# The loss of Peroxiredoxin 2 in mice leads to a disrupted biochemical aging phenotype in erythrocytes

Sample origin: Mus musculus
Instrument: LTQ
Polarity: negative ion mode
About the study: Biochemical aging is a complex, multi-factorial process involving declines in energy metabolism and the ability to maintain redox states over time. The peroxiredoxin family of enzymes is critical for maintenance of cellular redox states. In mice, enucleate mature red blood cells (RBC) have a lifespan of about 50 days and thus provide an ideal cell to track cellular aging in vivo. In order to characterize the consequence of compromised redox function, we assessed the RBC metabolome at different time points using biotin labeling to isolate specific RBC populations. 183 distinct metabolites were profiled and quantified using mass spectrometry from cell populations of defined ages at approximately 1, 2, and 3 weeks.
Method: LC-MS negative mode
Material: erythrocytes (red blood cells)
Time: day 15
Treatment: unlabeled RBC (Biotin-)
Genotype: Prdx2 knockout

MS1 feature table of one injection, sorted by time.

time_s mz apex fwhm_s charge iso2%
269 394.1 1.4e3 3 - -
269 551.8 1.3e3 4 - -
269 345.1 3.5e3 4 - -
269 372.7 3.3e3 5 - -
269 287.1 2.1e3 15 - -
269 501.5 1.5e3 6 - -
269 530.4 1.5e3 11 - -
269 391.8 1.5e3 5 - -
269 675.5 1.3e3 3 - -
269 356.6 5.7e3 5 - -
269 329.3 3.4e3 19 - -
269 373.8 1.9e3 7 - -
269 426.9 1.5e3 6 - -
269 292.5 1.5e3 2 - -
269 487.1 1.5e3 2 - -
269 669.2 1.3e3 4 - -
269 386.5 1.3e3 4 - -
270 524.5 1.8e3 4 - -
270 463.7 1.7e3 5 - -
270 387.6 1.7e3 2 - -
270 390.7 1.6e3 3 - -
270 485.3 1.6e3 5 - -
270 340.4 1.5e3 9 - -
270 539.2 1.4e3 2 - -
270 504.8 1.3e3 4 - -
270 406.7 1.3e3 9 - -
270 370.5 2.4e3 5 - -
270 385.0 2.2e3 4 - -
270 468.5 1.9e3 5 - -
270 471.7 1.6e3 5 - -
271 362.8 2.1e3 10 - -
271 436.8 1.9e3 9 - -
271 590.5 1.8e3 4 - -
271 449.9 1.8e3 4 - -
271 393.8 1.8e3 3 - -
271 586.2 1.7e3 3 - -
271 597.4 1.5e3 3 1 -
271 494.3 1.3e3 3 - -
271 293.2 5.7e3 3 - -
271 439.9 2.9e3 1 - -
271 408.6 1.4e3 4 - -
271 335.9 1.4e3 10 - -
271 562.0 1.4e3 5 - -
271 465.8 1.4e3 3 - -
272 339.3 2.2e3 18 - -
272 332.5 2.1e3 12 - -
272 526.5 1.6e3 3 - -
272 434.2 1.6e3 6 - -
272 344.0 1.5e3 7 - -
272 427.5 1.4e3 6 - -
272 554.0 1.4e3 5 - -
272 379.8 1.3e3 5 - -
272 489.0 1.3e3 6 - -
272 498.2 1.3e3 4 - -
272 457.1 1.1e4 2 1 -
272 577.9 4.3e3 4 - -
272 474.6 2.1e3 4 - -
272 540.3 2.1e3 3 - -
272 371.0 1.9e3 7 - -
272 399.7 1.9e3 9 - -
272 369.0 1.8e3 9 - -
272 395.5 1.6e3 10 - -
272 422.0 1.4e3 6 - -
272 346.1 1.4e3 6 - -
272 693.6 1.3e3 5 - -
273 311.2 1.0e4 3 - -
273 310.5 2.3e3 9 - -
273 431.3 2.0e3 3 - -
273 354.7 1.7e3 4 - -
273 379.0 1.5e3 9 - -
273 478.7 1.4e3 6 - -
273 568.5 1.4e3 5 - -
273 326.5 3.0e3 10 - -
273 302.4 2.0e3 9 - -
273 659.2 1.9e3 2 - -
273 338.1 1.8e3 3 - -
273 441.6 1.8e3 7 - -
273 321.4 1.7e3 4 - -
273 376.4 1.6e3 6 - -
273 581.6 1.6e3 6 - -
273 341.3 1.6e3 10 - -
273 389.1 1.3e3 5 - -
274 174.3 1.4e4 2 - -
274 579.1 2.3e3 3 - -
274 342.3 2.2e3 4 - -
274 246.2 2.1e3 3 - -
274 396.1 2.1e3 12 - -
274 352.6 1.9e3 7 - -
274 358.9 1.7e3 5 - -
274 308.3 1.6e3 11 - -
274 402.7 1.5e3 3 - -
274 636.4 1.3e3 8 - -
274 327.2 2.9e3 3 - -
274 398.5 2.8e3 7 - -
274 274.7 2.6e3 3 1 -
274 264.8 2.6e3 3 - -
274 498.7 2.5e3 4 - -
274 392.6 2.3e3 18 - -
274 350.3 2.0e3 4 - -
274 110.2 1.9e3 16 - -
